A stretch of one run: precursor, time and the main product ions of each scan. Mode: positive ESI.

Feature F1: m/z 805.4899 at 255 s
148.0899;19 | 180.0814;95 | 209.1120;17 | 305.1735;20 | 388.2159;34 | 501.3034;53 | 502.3056;18 | 513.3038;100 | 514.3073;36 | 805.4911;34

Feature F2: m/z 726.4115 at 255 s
120.0531;8 | 180.0829;61 | 305.1772;8 | 309.1345;100 | 310.1385;14 | 422.2235;13 | 432.2046;12 | 434.2217;35 | 435.2221;9 | 726.4130;14

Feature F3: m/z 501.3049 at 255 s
126.0681;66 | 180.0827;100 | 287.1250;60 | 293.1663;54 | 305.1692;80 | 345.1366;60 | 346.1411;66 | 347.1486;93 | 375.1889;80 | 376.1852;49

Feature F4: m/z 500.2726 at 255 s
148.0900;13 | 180.0829;19 | 181.0815;5 | 287.1289;6 | 345.1352;9 | 346.1408;19 | 347.1494;11 | 375.1860;9 | 472.2408;7 | 500.2729;100

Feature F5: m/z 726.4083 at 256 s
136.0862;10 | 180.0815;78 | 305.1747;10 | 309.1336;100 | 310.1335;15 | 311.1459;12 | 315.1156;10 | 432.2090;13 | 434.2250;47 | 726.4130;22

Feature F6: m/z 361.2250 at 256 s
94.0420;9 | 133.0768;14 | 171.0937;15 | 173.0720;9 | 180.0796;15 | 238.1623;10 | 254.8949;10 | 344.2502;13 | 351.6623;10 | 361.2251;100

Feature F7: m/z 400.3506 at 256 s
148.0862;1 | 168.0800;3 | 180.0815;9 | 209.1110;1 | 293.1743;2 | 305.1720;1 | 343.1950;1 | 388.2168;1 | 398.3334;10 | 400.3509;100

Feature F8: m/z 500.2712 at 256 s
180.0831;17 | 196.0841;8 | 273.1090;13 | 287.1244;18 | 302.1250;6 | 345.1337;15 | 346.1499;16 | 347.1518;18 | 375.1845;19 | 500.2701;100

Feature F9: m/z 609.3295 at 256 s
180.0818;63 | 301.1401;30 | 303.1614;27 | 315.0417;27 | 317.1365;31 | 331.1531;43 | 344.1559;24 | 484.2409;100 | 485.2397;53 | 609.3274;92

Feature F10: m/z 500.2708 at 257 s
148.0883;13 | 180.0791;12 | 287.1218;24 | 315.1600;11 | 329.1467;10 | 345.1356;26 | 346.1421;26 | 347.1475;11 | 497.2714;9 | 500.2722;100

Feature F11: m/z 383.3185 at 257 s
83.0535;7 | 117.0459;7 | 180.0851;7 | 231.1972;7 | 348.2820;25 | 363.2892;11 | 365.3080;100 | 366.3086;34 | 381.3032;9 | 383.3235;10

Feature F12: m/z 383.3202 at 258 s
119.0594;7 | 126.0700;7 | 173.1102;7 | 180.0819;20 | 274.1220;7 | 277.0810;7 | 348.2829;30 | 365.3058;100 | 366.3137;17 | 381.3106;14

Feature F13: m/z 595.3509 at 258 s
166.0638;14 | 180.0816;98 | 181.0842;15 | 303.1610;51 | 305.1739;12 | 345.1720;66 | 346.1741;20 | 470.2594;87 | 471.2643;23 | 595.3481;100

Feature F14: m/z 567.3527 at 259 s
180.0817;100 | 181.0855;17 | 202.0676;4 | 242.1406;4 | 305.1762;30 | 316.0844;6 | 528.2686;5 | 564.3319;5 | 565.3671;12 | 567.3511;19

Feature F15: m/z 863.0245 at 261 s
180.0816;41 | 187.1233;46 | 215.1206;45 | 217.1141;43 | 313.1718;40 | 331.1879;47 | 595.3463;56 | 674.3914;100 | 818.5026;42 | 863.0264;55

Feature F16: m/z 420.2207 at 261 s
130.0405;26 | 166.0648;25 | 180.0829;13 | 235.1102;8 | 277.1235;5 | 280.1071;5 | 291.1582;20 | 295.1320;100 | 296.1339;26 | 303.1581;8

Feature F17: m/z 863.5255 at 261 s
215.1213;41 | 217.1164;33 | 331.1863;42 | 345.1706;44 | 472.2524;34 | 595.3482;100 | 596.3561;42 | 674.3940;78 | 818.4929;48 | 863.5187;33

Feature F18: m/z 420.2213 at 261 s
130.0391;25 | 166.0658;26 | 180.0786;7 | 222.0956;6 | 235.1052;8 | 280.1086;10 | 291.1588;19 | 295.1323;100 | 296.1363;9 | 303.1591;6

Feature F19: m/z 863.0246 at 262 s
187.1240;32 | 217.1169;44 | 242.1361;30 | 331.1858;32 | 345.1707;34 | 595.3489;100 | 596.3533;32 | 674.3876;75 | 818.9976;55 | 819.5012;36

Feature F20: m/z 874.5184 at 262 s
180.0830;62 | 187.1232;100 | 188.1277;44 | 225.1043;51 | 245.1122;81 | 328.2123;38 | 595.3569;41 | 697.3656;43 | 738.4247;44 | 871.2034;40

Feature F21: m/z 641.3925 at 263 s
164.0849;26 | 180.0816;32 | 206.0984;49 | 224.0746;9 | 224.1103;35 | 225.1163;10 | 305.1770;9 | 349.2029;100 | 350.2022;32 | 351.2103;8

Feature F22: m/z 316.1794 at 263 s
110.0692;7 | 123.0183;11 | 131.0224;10 | 158.0489;5 | 158.0963;7 | 165.1404;5 | 187.0918;6 | 202.0937;6 | 245.1031;5 | 316.1794;100

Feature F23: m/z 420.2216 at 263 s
130.0423;10 | 166.0636;26 | 180.0803;7 | 222.0977;5 | 235.1047;5 | 280.1039;6 | 291.1583;21 | 295.1314;100 | 296.1372;35 | 418.2267;4

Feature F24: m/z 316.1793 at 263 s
109.0737;10 | 123.0197;20 | 131.0244;11 | 141.0511;9 | 169.0934;9 | 201.0334;10 | 234.0855;10 | 267.1396;12 | 271.2314;14 | 316.1784;100

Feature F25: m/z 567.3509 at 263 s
180.0813;100 | 181.0844;13 | 305.1734;20 | 306.1797;6 | 430.3197;4 | 490.3423;5 | 527.3274;6 | 564.3641;8 | 567.3550;15

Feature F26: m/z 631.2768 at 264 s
180.0815;31 | 279.0989;28 | 285.1455;73 | 297.1097;60 | 311.1280;33 | 444.1884;38 | 462.2006;100 | 463.2018;25 | 480.2075;20 | 631.2740;82

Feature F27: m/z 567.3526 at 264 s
180.0813;100 | 181.0849;14 | 305.1770;19 | 306.1708;6 | 565.3223;6 | 565.3650;6 | 567.3530;19

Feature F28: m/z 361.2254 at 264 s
84.0809;10 | 99.0175;10 | 173.9929;9 | 258.2118;10 | 301.1260;9 | 327.1976;10 | 342.1243;11 | 359.1572;10 | 359.2495;12 | 361.2231;100

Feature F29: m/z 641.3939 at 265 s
164.0854;21 | 166.0670;14 | 180.0807;27 | 206.0987;59 | 224.1124;52 | 225.1136;11 | 349.2028;100 | 350.2080;30 | 351.2086;10 | 641.3889;9

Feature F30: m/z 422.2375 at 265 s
130.0399;100 | 131.0430;8 | 168.0810;23 | 180.0826;21 | 293.1740;45 | 294.1758;9 | 305.1742;5 | 385.3031;14 | 403.3130;5

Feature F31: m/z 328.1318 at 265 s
206.0352;5 | 208.0839;6 | 209.0860;10 | 215.0869;9 | 238.0898;7 | 268.1051;48 | 269.1057;7 | 275.1154;8 | 298.1183;45 | 328.1327;100

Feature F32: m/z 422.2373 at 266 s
130.0402;100 | 131.0433;9 | 168.0807;23 | 180.0820;25 | 293.1735;69 | 294.1766;13 | 305.1748;9 | 385.3018;24 | 386.3048;6 | 403.3156;7

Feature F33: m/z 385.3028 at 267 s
145.0770;13 | 157.0789;13 | 173.1146;10 | 193.0841;8 | 255.1955;13 | 323.2593;10 | 349.2826;12 | 367.2918;19 | 383.2495;12 | 385.3014;100

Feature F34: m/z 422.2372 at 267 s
130.0401;100 | 131.0459;7 | 168.0796;17 | 180.0823;27 | 181.0862;6 | 293.1749;42 | 294.1761;6 | 385.3023;22 | 386.3025;8 | 403.3146;9

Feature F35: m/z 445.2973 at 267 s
149.1097;2 | 153.0762;2 | 199.1295;2 | 269.1767;2 | 305.1658;2 | 407.2756;2 | 411.2827;5 | 426.2472;2 | 428.2571;2 | 445.2988;100

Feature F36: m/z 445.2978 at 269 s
133.0765;2 | 153.0785;2 | 169.0791;2 | 180.0800;2 | 225.1458;2 | 365.2760;2 | 411.2841;12 | 412.2880;3 | 429.2919;3 | 445.2991;100

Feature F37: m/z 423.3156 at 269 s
131.0929;23 | 157.0750;10 | 239.1022;15 | 247.1876;9 | 257.1758;31 | 299.1283;44 | 387.2939;27 | 405.3049;100 | 406.3050;24 | 423.3117;59

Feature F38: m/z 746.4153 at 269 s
180.0824;100 | 303.1560;20 | 304.1611;13 | 329.1373;41 | 330.1485;48 | 331.1541;33 | 454.2292;61 | 456.2483;44 | 617.3293;14 | 746.4146;16

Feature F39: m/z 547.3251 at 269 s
255.1355;35 | 256.1381;8 | 334.1794;7 | 362.2118;8 | 422.2371;69 | 423.2417;20 | 424.2509;8 | 545.3155;7 | 545.3397;9 | 547.3271;100

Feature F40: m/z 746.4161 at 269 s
180.0813;100 | 181.0840;12 | 303.1571;36 | 317.1363;13 | 329.1396;22 | 330.1465;32 | 331.1525;13 | 454.2307;49 | 455.2267;10 | 456.2431;29

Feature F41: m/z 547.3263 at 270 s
255.1342;41 | 256.1364;6 | 271.1327;4 | 319.1552;3 | 334.1797;4 | 348.1989;3 | 422.2375;58 | 423.2407;18 | 545.3065;5 | 547.3268;100

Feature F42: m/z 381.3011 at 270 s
143.0628;13 | 151.0515;20 | 163.0556;23 | 180.0874;16 | 248.1887;13 | 275.1877;25 | 346.2686;44 | 363.2928;78 | 364.2971;23 | 381.3054;100

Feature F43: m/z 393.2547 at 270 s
131.0592;7 | 180.0822;12 | 206.0338;7 | 249.1710;7 | 329.1693;7 | 355.2516;20 | 373.2646;15 | 391.2359;16 | 391.2756;7 | 393.2552;100

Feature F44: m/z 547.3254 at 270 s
197.0880;3 | 255.1351;35 | 256.1353;5 | 334.1785;4 | 362.2128;4 | 422.2385;54 | 423.2412;19 | 424.2429;5 | 545.3297;4 | 547.3260;100

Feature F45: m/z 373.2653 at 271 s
145.0772;5 | 159.0946;8 | 171.0972;5 | 213.1442;6 | 239.1632;7 | 245.1391;7 | 337.2452;7 | 355.2541;100 | 356.2567;25 | 373.2668;42

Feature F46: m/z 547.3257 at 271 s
240.1104;4 | 255.1339;61 | 256.1382;6 | 348.1960;5 | 362.2137;7 | 422.2374;100 | 423.2420;33 | 424.2423;9 | 545.3343;6 | 547.3261;94

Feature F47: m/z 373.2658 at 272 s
145.0788;6 | 159.0937;9 | 185.1117;5 | 199.1298;5 | 213.1463;6 | 239.1643;7 | 337.2442;8 | 355.2541;100 | 356.2578;28 | 373.2664;44

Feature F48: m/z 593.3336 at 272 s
166.0643;19 | 180.0828;100 | 259.1650;21 | 299.1621;49 | 301.1414;27 | 303.1586;31 | 345.1706;62 | 347.1497;34 | 470.2643;59 | 593.3355;20

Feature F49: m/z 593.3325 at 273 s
166.0650;10 | 180.0819;100 | 299.1635;11 | 301.1446;29 | 303.1576;11 | 305.1750;11 | 345.1708;37 | 347.1537;14 | 470.2581;43 | 593.3268;15

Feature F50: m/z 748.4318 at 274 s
126.0638;4 | 180.0816;100 | 181.0856;10 | 305.1741;25 | 331.1539;56 | 332.1577;13 | 455.2595;10 | 456.2431;78 | 457.2485;19 | 748.4319;8

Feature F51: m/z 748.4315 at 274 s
180.0815;100 | 181.0839;9 | 271.1298;5 | 305.1742;25 | 331.1535;50 | 332.1576;7 | 455.2575;12 | 456.2450;86 | 457.2483;30 | 748.4289;8

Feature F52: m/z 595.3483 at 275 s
136.0867;5 | 180.0818;100 | 181.0847;12 | 259.1657;9 | 299.1625;14 | 303.1590;22 | 305.1748;15 | 347.1502;17 | 470.2613;8 | 595.3488;18

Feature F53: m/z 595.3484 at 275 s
180.0818;100 | 181.0844;10 | 299.1621;9 | 303.1578;28 | 304.1626;5 | 305.1741;15 | 345.1699;6 | 347.1508;8 | 470.2597;9 | 595.3484;16

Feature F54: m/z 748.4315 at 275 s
152.0486;8 | 180.0819;100 | 303.1575;9 | 305.1741;19 | 331.1543;64 | 332.1576;11 | 455.2581;8 | 456.2445;88 | 457.2468;27 | 748.4323;7

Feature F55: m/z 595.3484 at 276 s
180.0818;100 | 181.0856;11 | 303.1588;58 | 304.1615;11 | 305.1739;23 | 306.1790;5 | 345.1709;6 | 470.2603;12 | 595.3496;23

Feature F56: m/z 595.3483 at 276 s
180.0816;100 | 181.0850;12 | 303.1588;54 | 304.1627;12 | 305.1743;20 | 306.1786;4 | 345.1693;6 | 470.2610;10 | 595.3478;21

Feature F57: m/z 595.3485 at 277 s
180.0816;100 | 181.0850;11 | 303.1590;61 | 304.1620;13 | 305.1739;22 | 345.1704;5 | 470.2608;10 | 595.3489;24

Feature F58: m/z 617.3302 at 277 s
180.0823;8 | 202.0659;51 | 313.1417;63 | 314.1398;10 | 315.1569;19 | 325.1420;20 | 477.9844;9 | 540.0035;16 | 615.3219;8 | 617.3309;100

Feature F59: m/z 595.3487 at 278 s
180.0819;100 | 181.0850;12 | 303.1592;48 | 304.1619;10 | 305.1746;27 | 345.1706;5 | 470.2615;9 | 595.3480;21

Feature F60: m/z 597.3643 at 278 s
180.0820;100 | 181.0852;10 | 303.1595;10 | 305.1748;35 | 306.1783;7 | 595.3487;5 | 597.3642;11

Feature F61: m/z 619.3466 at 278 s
148.0497;15 | 180.0818;22 | 202.0654;68 | 203.0688;8 | 315.1566;100 | 316.1595;18 | 327.1584;28 | 540.0009;10 | 617.3318;13 | 619.3470;93

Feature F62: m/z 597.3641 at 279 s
180.0821;100 | 181.0852;16 | 305.1750;47 | 306.1779;10 | 597.3648;16

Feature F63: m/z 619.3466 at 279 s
148.0498;12 | 180.0819;41 | 202.0657;61 | 206.0309;8 | 305.1755;9 | 315.1573;100 | 316.1599;17 | 327.1574;25 | 331.1221;12 | 619.3480;93

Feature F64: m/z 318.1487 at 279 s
121.0632;5 | 134.0025;5 | 138.0676;8 | 180.0820;100 | 181.0867;9 | 188.0185;5 | 204.0136;7 | 206.0304;52 | 224.0431;28 | 242.0556;5

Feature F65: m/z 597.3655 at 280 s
126.0659;4 | 180.0824;100 | 181.0852;25 | 305.1755;44 | 306.1784;17 | 597.3657;21

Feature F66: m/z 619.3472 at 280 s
148.0501;14 | 180.0819;54 | 202.0658;62 | 206.0311;9 | 305.1746;9 | 315.1572;95 | 316.1600;18 | 327.1581;25 | 331.1226;14 | 619.3477;100

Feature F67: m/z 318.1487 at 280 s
120.0553;6 | 138.0677;6 | 180.0822;100 | 181.0860;10 | 188.0188;6 | 206.0302;47 | 207.0343;7 | 224.0433;15

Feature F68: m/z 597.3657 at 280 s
126.0657;4 | 180.0824;100 | 181.0851;29 | 305.1754;43 | 306.1786;18 | 597.3652;22

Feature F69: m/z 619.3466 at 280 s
148.0503;14 | 180.0818;51 | 202.0657;55 | 206.0308;10 | 305.1757;10 | 315.1573;89 | 316.1607;17 | 327.1572;25 | 331.1225;14 | 619.3477;100

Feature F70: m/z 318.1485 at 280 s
120.0544;8 | 126.0660;6 | 180.0820;100 | 181.0845;13 | 188.0191;5 | 204.0148;8 | 206.0303;51 | 207.0338;8 | 224.0421;24 | 242.0544;6

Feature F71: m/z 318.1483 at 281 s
120.0545;4 | 126.0664;4 | 180.0817;100 | 181.0852;10 | 204.0149;5 | 206.0302;33 | 224.0425;9

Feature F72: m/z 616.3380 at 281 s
148.0500;14 | 180.0819;73 | 202.0659;63 | 206.0301;12 | 305.1747;16 | 315.1567;100 | 316.1601;12 | 327.1575;26 | 331.1227;18 | 349.1360;11

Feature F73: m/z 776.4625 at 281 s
180.0816;100 | 181.0858;12 | 303.1576;8 | 305.1747;13 | 359.1873;43 | 360.1905;10 | 484.2767;100 | 485.2807;27 | 486.2847;8 | 776.4683;6

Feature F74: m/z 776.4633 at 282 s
180.0817;72 | 181.0846;8 | 303.1598;7 | 305.1753;18 | 359.1875;31 | 360.1897;7 | 484.2769;100 | 485.2799;30 | 486.2823;6 | 776.4650;10

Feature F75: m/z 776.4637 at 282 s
180.0816;77 | 181.0856;7 | 303.1586;6 | 305.1746;17 | 359.1877;32 | 360.1909;7 | 484.2771;100 | 485.2797;34 | 486.2812;5 | 776.4640;9

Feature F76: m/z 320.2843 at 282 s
80.0177;6 | 83.0560;1 | 120.0558;1 | 180.0814;16 | 181.0830;2 | 188.0195;1 | 204.0148;2 | 206.0318;6 | 224.0427;2 | 320.2841;100

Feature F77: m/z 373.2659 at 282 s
95.0556;12 | 159.0938;14 | 167.0858;9 | 187.1293;8 | 199.1298;16 | 213.1458;8 | 355.2548;100 | 356.2549;43 | 357.2662;15 | 373.2681;75

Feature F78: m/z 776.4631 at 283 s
180.0816;71 | 181.0844;5 | 303.1590;6 | 305.1738;19 | 359.1870;31 | 360.1902;7 | 484.2769;100 | 485.2806;34 | 486.2811;5 | 776.4639;10

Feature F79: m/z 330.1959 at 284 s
98.9539;10 | 112.0513;5 | 123.0174;8 | 165.1107;5 | 189.1047;4 | 190.1006;7 | 206.0281;5 | 244.1516;5 | 328.2538;27 | 330.1953;100

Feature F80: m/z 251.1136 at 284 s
121.0030;4 | 135.0189;4 | 153.0316;13 | 209.0993;100 | 210.1039;20

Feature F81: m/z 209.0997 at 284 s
121.0745;5 | 125.9620;5 | 135.0169;10 | 139.0168;14 | 149.0402;7 | 153.0330;17 | 158.1043;4 | 167.0161;4 | 177.0602;4 | 209.1004;100

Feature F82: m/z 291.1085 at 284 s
99.9588;13 | 108.0548;15 | 122.0552;24 | 149.1204;12 | 168.0841;25 | 202.0780;12 | 242.2314;100 | 243.2366;21 | 272.2460;23 | 291.1079;31

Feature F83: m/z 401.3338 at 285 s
135.0941;12 | 149.1108;12 | 159.0938;11 | 161.1084;16 | 173.1103;12 | 201.1501;18 | 203.1573;12 | 255.1942;15 | 383.3226;38 | 401.3369;100

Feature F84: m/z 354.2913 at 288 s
95.0562;11 | 121.0747;5 | 135.0917;5 | 147.0960;6 | 149.1100;4 | 236.2216;100 | 237.2238;17 | 247.1513;4 | 336.2822;10 | 354.2932;21

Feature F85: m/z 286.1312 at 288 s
112.0460;2 | 115.0275;6 | 135.0186;11 | 143.0253;8 | 159.0216;4 | 171.0242;6 | 173.0371;4 | 201.0363;53 | 202.0400;7 | 286.1313;100

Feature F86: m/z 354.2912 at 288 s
95.0558;6 | 105.0401;6 | 121.0758;7 | 149.1123;4 | 236.2214;100 | 237.2258;26 | 336.2914;4 | 354.2916;17

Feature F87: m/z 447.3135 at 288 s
131.0592;4 | 133.0738;3 | 161.1169;3 | 182.0711;3 | 274.1329;3 | 294.1826;3 | 413.2991;6 | 431.3098;11 | 445.2800;3 | 447.3140;100

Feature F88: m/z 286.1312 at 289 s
115.0266;8 | 135.0192;14 | 143.0252;9 | 159.0226;3 | 171.0230;8 | 173.0393;3 | 201.0366;61 | 202.0408;8 | 286.1317;100

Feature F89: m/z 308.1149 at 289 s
137.1098;5 | 149.1149;8 | 155.0831;6 | 218.0731;6 | 256.2019;5 | 274.1166;5 | 288.1320;10 | 295.1206;5 | 306.2338;6 | 308.1145;100

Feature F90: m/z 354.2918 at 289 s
81.0383;12 | 135.0927;7 | 137.1098;4 | 236.2222;100 | 237.2265;18 | 336.2811;10 | 337.2843;5 | 354.2945;19

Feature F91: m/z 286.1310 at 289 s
115.0275;7 | 135.0197;14 | 143.0246;8 | 159.0229;5 | 171.0208;4 | 201.0362;53 | 202.0395;6 | 286.1317;100

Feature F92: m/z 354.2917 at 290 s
109.0736;4 | 121.0747;9 | 135.0920;5 | 236.2220;100 | 237.2256;13 | 336.2799;11 | 354.2908;19

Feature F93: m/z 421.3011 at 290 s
131.0936;7 | 135.0546;6 | 149.1081;7 | 163.0531;8 | 165.0461;7 | 171.0991;8 | 255.1559;8 | 273.1680;11 | 403.2882;100 | 404.2872;15

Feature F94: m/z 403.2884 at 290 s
83.0178;27 | 149.1093;40 | 159.0918;26 | 180.0809;29 | 187.1290;24 | 273.1686;29 | 383.3096;26 | 401.2244;32 | 401.3426;37 | 403.2924;100

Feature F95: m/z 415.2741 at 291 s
135.0923;3 | 147.0941;4 | 149.1079;4 | 209.1352;3 | 215.1689;3 | 357.2697;32 | 358.2747;6 | 375.2833;4 | 397.2694;3 | 415.2759;100

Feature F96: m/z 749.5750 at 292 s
243.1954;4 | 339.2585;6 | 357.2700;100 | 358.2729;25 | 375.2794;13 | 376.2868;4

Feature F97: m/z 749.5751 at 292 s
147.0920;4 | 261.1714;6 | 339.2586;5 | 357.2698;100 | 358.2733;29 | 375.2821;11

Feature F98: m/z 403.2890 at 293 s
126.0670;12 | 145.0772;14 | 147.0546;17 | 151.0500;12 | 168.0824;12 | 245.1816;14 | 294.1035;13 | 357.2718;24 | 401.3547;30 | 403.2893;100

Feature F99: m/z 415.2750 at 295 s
133.0762;6 | 135.0928;12 | 147.0926;8 | 175.1264;6 | 339.2573;14 | 357.2704;100 | 358.2751;24 | 375.2820;10 | 413.2601;52 | 415.2757;95

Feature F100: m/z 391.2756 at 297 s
145.0776;19 | 215.1626;10 | 309.2468;67 | 310.2497;17 | 337.2432;24 | 355.2543;90 | 356.2574;26 | 373.2661;100 | 374.2698;21 | 391.2769;22

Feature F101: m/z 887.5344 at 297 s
180.0814;94 | 305.1746;28 | 345.1710;47 | 346.1723;21 | 430.2654;100 | 431.2714;25 | 470.2631;65 | 471.2622;31 | 595.3478;98 | 596.3477;34

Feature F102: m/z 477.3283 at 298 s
81.0395;3 | 117.0454;4 | 141.0415;40 | 417.3092;4 | 418.3043;4 | 425.2964;3 | 460.3185;4 | 475.2721;3 | 475.3120;5 | 477.3282;100

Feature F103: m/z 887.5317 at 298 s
180.0811;100 | 303.1574;23 | 305.1722;55 | 345.1696;48 | 430.2660;72 | 431.2595;15 | 470.2629;68 | 595.3495;83 | 596.3530;36 | 597.3544;14

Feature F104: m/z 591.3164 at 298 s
134.0715;17 | 180.0821;60 | 181.0869;13 | 243.1340;25 | 257.1520;100 | 258.1483;15 | 345.1750;21 | 347.1513;31 | 422.2372;15 | 591.3159;37

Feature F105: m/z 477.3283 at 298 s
81.0370;4 | 95.0567;4 | 141.0419;43 | 417.3033;9 | 425.2995;3 | 443.3118;4 | 458.2950;3 | 475.2678;3 | 475.3067;4 | 477.3290;100

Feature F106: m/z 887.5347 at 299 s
180.0809;100 | 303.1591;15 | 305.1754;28 | 345.1703;40 | 430.2670;64 | 470.2643;59 | 471.2639;15 | 595.3492;52 | 596.3535;18 | 887.5382;13

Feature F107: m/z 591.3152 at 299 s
180.0833;100 | 243.1357;30 | 257.1479;99 | 258.1533;40 | 345.1696;27 | 347.1566;61 | 422.2392;28 | 470.2583;58 | 589.3665;32 | 591.3221;47

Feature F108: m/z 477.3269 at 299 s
91.0247;5 | 95.0312;3 | 133.0747;4 | 141.0414;62 | 142.0470;9 | 145.0788;4 | 417.3012;11 | 418.3134;3 | 475.2992;4 | 477.3285;100

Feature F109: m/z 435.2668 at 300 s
119.0587;3 | 131.0584;2 | 229.1380;2 | 333.2293;5 | 397.2982;2 | 398.3090;2 | 399.3268;2 | 417.3204;8 | 433.2520;27 | 435.2664;100

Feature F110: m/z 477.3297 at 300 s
107.0573;3 | 131.0604;3 | 141.0414;56 | 142.0462;4 | 281.1738;3 | 417.3043;20 | 418.3110;4 | 443.3181;2 | 475.2970;2 | 477.3281;100

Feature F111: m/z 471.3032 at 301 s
81.0379;4 | 156.0537;4 | 185.1176;4 | 229.1447;3 | 279.0489;4 | 289.2062;3 | 397.3065;3 | 416.3141;3 | 433.3070;3 | 471.3046;100

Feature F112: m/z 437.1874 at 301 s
174.1163;2 | 191.1603;3 | 241.1530;2 | 333.2282;3 | 363.2970;3 | 399.3164;2 | 417.3051;10 | 418.3069;7 | 435.2664;41 | 437.1874;100

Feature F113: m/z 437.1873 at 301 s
128.0810;2 | 149.0715;2 | 175.0529;1 | 175.0921;1 | 266.2316;2 | 375.2402;1 | 381.3115;1 | 417.3034;6 | 435.2656;20 | 437.1881;100

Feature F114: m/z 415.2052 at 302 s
119.0590;100 | 120.0634;13 | 133.0393;4 | 135.0558;19 | 413.2564;5 | 415.2051;7

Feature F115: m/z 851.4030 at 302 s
433.2510;18 | 434.2473;10 | 435.2644;18 | 436.2734;4 | 437.1870;100 | 437.2732;6 | 438.1900;32 | 439.1949;5

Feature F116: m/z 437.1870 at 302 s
135.0938;3 | 161.0746;2 | 185.1131;2 | 189.1051;2 | 274.2149;3 | 401.3309;2 | 417.2973;3 | 418.3267;2 | 435.2680;16 | 437.1868;100

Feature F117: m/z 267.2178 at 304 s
81.0386;53 | 93.0402;16 | 95.0569;57 | 109.0739;59 | 121.0766;20 | 135.0923;42 | 137.1094;17 | 149.1101;56 | 249.2039;15 | 267.2183;100

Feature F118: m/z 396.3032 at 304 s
81.0375;7 | 135.0912;6 | 236.2216;100 | 237.2240;14 | 378.2924;9 | 396.3022;33

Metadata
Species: Homo sapiens
MS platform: maXis
Material: feces on swab
Treatment: storage in 100% ethanol
Project: 20200205 FecalKit LCMS Evaluation
